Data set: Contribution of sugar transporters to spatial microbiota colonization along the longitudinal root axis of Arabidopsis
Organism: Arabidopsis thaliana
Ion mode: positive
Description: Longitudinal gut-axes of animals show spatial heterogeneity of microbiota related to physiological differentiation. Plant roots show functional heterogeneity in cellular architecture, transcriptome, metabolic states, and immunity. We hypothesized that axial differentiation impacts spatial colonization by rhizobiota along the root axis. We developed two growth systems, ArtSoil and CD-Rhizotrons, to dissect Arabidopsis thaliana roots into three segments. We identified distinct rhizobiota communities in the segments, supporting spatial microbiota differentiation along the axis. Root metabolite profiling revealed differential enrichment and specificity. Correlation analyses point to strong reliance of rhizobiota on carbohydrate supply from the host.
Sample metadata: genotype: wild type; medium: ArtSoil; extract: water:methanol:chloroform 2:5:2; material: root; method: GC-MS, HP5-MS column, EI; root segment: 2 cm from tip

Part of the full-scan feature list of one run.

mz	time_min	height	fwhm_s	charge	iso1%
116.064	11.82	2.8e3	2	-	-
217.118	11.82	6.8e3	2	-	-
217.116	11.82	6.8e3	2	-	-
218.120	11.82	2.7e3	2	-	-
155.097	11.84	4.6e3	2	-	-
125.065	11.84	2.3e3	2	-	-
129.044	11.84	1.9e3	3	-	-
103.061	11.85	2.2e3	13	-	-
227.043	11.85	1.9e3	4	-	-
211.011	11.86	7.2e3	4	1	13
103.013	11.86	2.1e3	1	-	-
117.077	11.86	2.1e3	1	-	-
217.117	11.87	6.1e3	2	-	-
283.071	11.87	2.6e3	4	-	-
133.042	11.89	3.0e3	7	-	-
157.096	11.89	6.1e3	2	-	-
116.060	11.90	2.2e3	2	-	-
239.068	11.91	1.4e4	2	1	22
150.062	11.93	2.8e3	3	-	-
244.132	11.94	2.2e3	3	-	-
103.009	11.96	2.3e3	10	-	-
217.118	11.96	6.5e3	2	-	-
218.119	11.96	1.8e3	1	-	-
133.048	11.96	2.7e3	3	-	-
150.065	11.98	2.4e3	1	-	-
217.115	12.00	1.9e3	2	-	-
150.064	12.03	2.8e3	2	-	-
207.044	12.03	3.6e3	11	-	-
60.031	12.05	2.4e3	3	-	-
113.070	12.05	2.4e3	2	-	-
129.094	12.05	1.2e4	2	-	-
140.060	12.05	1.1e4	2	1	12
158.076	12.05	1.1e4	2	1	18
258.111	12.05	1.0e4	2	1	23
204.109	12.05	1.0e4	2	1	23
221.097	12.05	5.9e3	2	-	-
72.042	12.05	5.2e3	2	-	-
320.169	12.05	4.3e3	2	1	36
129.043	12.05	3.7e3	2	-	-
151.051	12.05	2.4e3	4	-	-
276.125	12.05	2.3e3	2	-	-
89.046	12.05	2.1e3	3	-	-
100.063	12.06	1.3e4	2	-	-
218.120	12.06	1.3e4	2	-	-
174.103	12.06	1.1e4	2	-	-
133.042	12.06	9.0e3	2	-	-
132.041	12.06	5.9e3	2	-	-
214.084	12.06	4.5e3	2	-	-
150.061	12.06	4.4e3	5	-	-
245.138	12.06	4.0e3	2	-	-
219.121	12.06	3.7e3	2	-	-
274.143	12.06	3.4e3	2	1	25
117.039	12.06	3.2e3	2	-	-
202.118	12.06	3.1e3	2	-	-
186.070	12.06	2.7e3	2	-	-
112.064	12.06	2.6e3	2	-	-
103.014	12.06	2.5e3	2	-	-
101.069	12.06	2.2e3	2	-	-
135.053	12.06	2.1e3	3	-	-
115.010	12.06	2.0e3	5	-	-
115.084	12.06	1.9e3	2	-	-
114.078	12.06	3.5e3	2	-	-
189.088	12.06	2.3e3	1	-	-
217.118	12.06	1.2e4	2	-	-
146.089	12.07	4.0e3	3	-	-
130.074	12.09	5.5e3	28	-	-
223.106	12.09	1.4e4	2	1	24
193.076	12.10	7.7e3	2	1	14
150.060	12.10	2.5e3	3	-	-
117.028	12.12	2.0e3	3	-	-
184.049	12.13	3.0e3	27	-	-
218.114	12.14	8.4e3	2	1	21
192.130	12.14	5.1e3	2	1	18
63.011	12.14	3.3e3	2	-	-
83.078	12.15	1.5e4	2	1	12
108.086	12.15	1.4e4	2	-	-
94.070	12.15	1.3e4	2	-	-
69.073	12.15	1.1e4	2	-	-
67.057	12.15	1.0e4	2	-	-
170.108	12.15	1.0e4	2	1	15
93.074	12.15	9.4e3	2	-	-
136.119	12.15	8.7e3	2	1	18
185.132	12.15	7.9e3	2	1	15
134.102	12.15	7.9e3	2	1	17
97.094	12.15	7.4e3	2	-	-
81.068	12.15	6.6e3	2	-	-
91.058	12.15	5.8e3	2	-	-
62.020	12.15	5.4e3	2	-	-
95.088	12.15	5.1e3	2	-	-
109.094	12.15	4.1e3	2	-	-
68.061	12.15	3.1e3	2	-	-
87.030	12.15	3.1e3	2	-	-
119.091	12.15	3.0e3	2	-	-
153.081	12.15	2.7e3	2	1	14
121.105	12.15	2.2e3	2	-	-
122.103	12.15	6.7e3	2	1	13
124.118	12.15	1.8e3	2	-	-
217.116	12.16	3.5e3	5	-	-
110.027	12.16	3.5e3	2	-	-
281.065	12.16	3.1e3	3	1	26
